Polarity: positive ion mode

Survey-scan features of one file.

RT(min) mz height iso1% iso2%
0.30 187.055 2.5e4 - -
0.31 110.008 2.2e5 - -
0.31 128.018 1.5e5 - -
0.31 241.999 5.8e4 - -
0.31 123.038 4.4e4 15 15
0.31 223.987 3.5e4 27 -
0.31 112.005 2.7e4 - -
0.31 111.008 2.7e4 - -
0.31 151.033 2.6e4 15 -
0.31 82.012 2.2e4 13 -
0.32 130.085 8.1e5 5 -
0.32 147.111 1.5e5 6 -
0.32 84.079 9.5e4 - -
0.32 315.187 7.8e4 - -
0.32 309.165 6.0e4 - -
0.32 573.248 3.8e4 - -
0.32 527.253 1.5e5 - -
0.32 543.230 1.2e5 - -
0.32 359.165 8.2e4 12 -
0.32 169.093 4.8e4 - -
0.32 589.222 4.1e4 - -
0.32 521.235 2.9e4 - -
0.32 337.168 2.8e4 - -
0.32 605.198 2.6e4 - -
0.32 529.214 2.4e4 - -
0.32 505.097 2.3e4 - -
0.33 191.077 4.7e5 5 -
0.33 207.051 3.9e5 5 -
0.33 443.129 3.0e5 - -
0.33 343.025 2.0e5 - -
0.33 427.154 2.0e5 - -
0.33 459.101 1.2e5 - -
0.33 327.052 1.1e5 - -
0.33 375.138 6.7e4 11 -
0.33 452.091 6.3e4 - -
0.33 647.092 5.2e4 - -
0.33 436.117 4.7e4 - -
0.33 178.058 4.6e4 - -
0.33 536.218 4.2e4 - -
0.33 579.104 3.8e4 - -
0.33 177.058 2.9e4 - -
0.33 747.192 2.9e4 - -
0.33 552.192 2.9e4 - -
0.33 679.206 2.9e4 - -
0.33 511.115 2.8e4 - -
0.33 368.128 2.7e4 - -
0.33 391.113 2.5e4 - -
0.33 189.159 2.5e4 - -
0.33 235.056 2.7e5 - -
0.33 216.014 2.2e5 - -
0.33 223.026 2.0e5 - -
0.33 200.039 1.5e5 - -
0.33 359.002 1.3e5 - -
0.33 471.132 4.8e4 20 -
0.33 455.159 2.9e4 - -
0.33 578.938 2.8e4 - -
0.33 374.973 2.8e4 - -
0.33 122.923 2.6e4 - -
0.33 468.066 2.6e4 - -
0.33 371.032 2.5e4 - -
0.33 487.106 2.3e4 - -
0.33 403.143 2.1e4 - -
0.34 251.029 1.3e5 - -
0.34 213.073 3.5e4 - -
0.34 197.099 3.3e4 - -
0.34 179.089 2.3e4 - -
0.35 175.119 2.5e6 5 -
0.35 158.091 1.0e5 - -
0.35 175.357 4.6e4 - -
0.35 222.028 2.4e4 - -
0.35 104.106 2.2e6 5 -
0.35 156.076 1.8e5 - -
0.35 203.052 1.7e5 5 -
0.35 110.069 1.4e5 4 -
0.35 337.172 5.5e4 - -
0.35 240.096 2.7e4 - -
0.35 104.344 2.7e4 - -
0.35 206.054 2.1e4 - -
0.36 184.073 3.6e5 4 -
0.36 291.129 1.5e5 - -
0.36 241.029 3.0e4 - -
0.36 273.115 2.8e4 - -
0.36 163.113 2.5e4 - -
0.36 162.243 2.1e4 - -
0.36 130.048 3.1e5 4 -
0.36 159.076 1.1e5 6 -
0.36 148.059 8.5e4 - -
0.36 84.042 3.6e4 - -
0.36 283.017 2.8e4 - -
0.36 234.097 2.8e4 - -
0.37 118.085 6.6e4 5 -
0.37 219.047 5.4e4 - -
0.37 233.062 2.9e4 - -
0.37 342.140 2.9e4 - -
0.37 364.122 2.8e4 - -
0.37 310.113 2.3e4 - -
0.37 114.064 2.1e4 - -
0.37 98.983 2.0e5 - -
0.37 292.104 4.9e4 11 -
0.37 204.150 2.2e4 - -
0.38 132.077 1.2e6 3 -
0.38 203.150 2.6e5 - -
0.38 90.053 5.3e4 - -
0.38 332.097 4.9e4 - -
0.38 274.093 3.2e4 - -
0.38 134.116 3.4e5 5 -
0.38 116.069 3.0e5 4 -
0.38 102.089 4.0e4 - -
0.38 244.078 3.3e4 - -
0.39 228.978 3.4e4 - -
0.39 363.186 2.2e4 - -
0.40 282.119 3.7e4 - -
0.40 160.131 3.0e4 8 -
0.40 329.046 2.8e4 - -
0.40 183.111 2.0e4 - -
0.40 192.158 2.6e4 10 -
0.40 267.059 2.1e4 - -
0.42 262.130 7.8e4 10 -
0.42 203.052 5.5e4 - -
0.43 130.085 3.4e4 7 -
0.44 177.957 1.2e5 2 -
0.45 136.929 2.8e4 - -
0.46 169.034 2.3e4 - -
0.47 195.967 2.0e4 - -
0.50 157.023 2.9e4 - -
0.52 84.959 9.7e5 - -
0.52 298.043 1.1e5 - -
0.52 279.094 6.6e4 - -
0.52 97.990 3.4e4 - -
0.52 88.951 2.7e4 - -
0.53 202.038 2.8e4 - -
0.54 267.059 1.1e5 - -
0.54 196.988 6.6e4 - -
0.54 268.060 5.1e4 - -
0.54 113.036 4.7e5 - -
0.54 263.008 1.2e5 - -
0.54 192.009 2.8e4 - -
0.54 210.018 2.3e4 - -
0.54 313.051 2.2e4 - -
0.55 262.130 3.1e5 8 1
0.55 319.009 7.8e4 8 -
0.55 241.013 5.9e4 - -
0.55 302.120 2.0e4 - -
0.55 280.139 5.5e4 15 -
0.56 169.037 7.0e5 4 -
0.56 174.992 8.9e4 4 -
0.56 219.017 8.2e4 - -
0.56 375.011 5.6e4 11 -
0.56 297.014 4.3e4 - -
0.56 232.119 3.1e4 - -
0.56 226.961 2.2e4 - -
0.56 252.988 3.6e4 - -
0.57 123.056 7.0e5 5 -
0.58 133.033 4.9e5 4 3
0.58 150.059 1.8e5 5 -
0.58 337.055 2.5e4 12 10
0.59 324.043 4.9e4 11 6
0.60 159.027 1.9e5 5 -
0.60 137.048 3.6e6 9 -
0.60 220.999 1.6e5 7 -
0.60 119.035 1.0e5 - -
0.60 137.318 9.0e4 - -
0.60 110.035 3.9e4 - -
0.60 272.967 3.3e4 - -
0.60 357.036 3.1e4 20 -
0.60 247.141 2.9e4 - -
0.60 409.005 2.8e4 16 -
0.60 137.898 2.7e4 - -
0.60 205.021 2.4e4 - -
0.60 374.026 2.4e4 - -
0.60 193.003 2.4e4 - -
0.60 311.031 2.1e4 16 -
0.62 166.072 2.2e4 - -
0.64 110.008 2.0e4 15 -
0.66 294.101 2.6e4 11 -
0.66 282.119 1.6e5 - -
0.66 150.077 5.7e4 6 -
0.68 153.042 2.6e6 - -
0.68 236.992 1.2e5 7 -
0.68 158.154 6.0e4 9 -
0.68 288.962 2.5e4 - -
0.68 232.013 2.2e4 - -
0.68 181.021 2.1e4 12 -
0.68 136.015 1.8e5 - -
0.68 154.041 1.4e5 6 -
0.68 110.036 1.1e5 4 -
0.68 343.021 1.0e5 9 -
0.68 320.030 8.3e4 9 -
0.68 172.014 4.1e4 12 -
0.68 153.330 4.1e4 - -
0.68 510.010 3.8e4 16 3
0.68 366.035 2.9e4 18 -
0.68 472.063 2.9e4 16 -
0.68 361.032 2.6e4 10 -
0.68 449.072 2.6e4 22 4
0.69 130.050 7.1e4 - -
0.74 113.964 2.5e4 - -
0.75 97.992 2.1e4 - -
0.76 202.180 4.1e5 9 1
0.79 143.998 8.3e4 - -
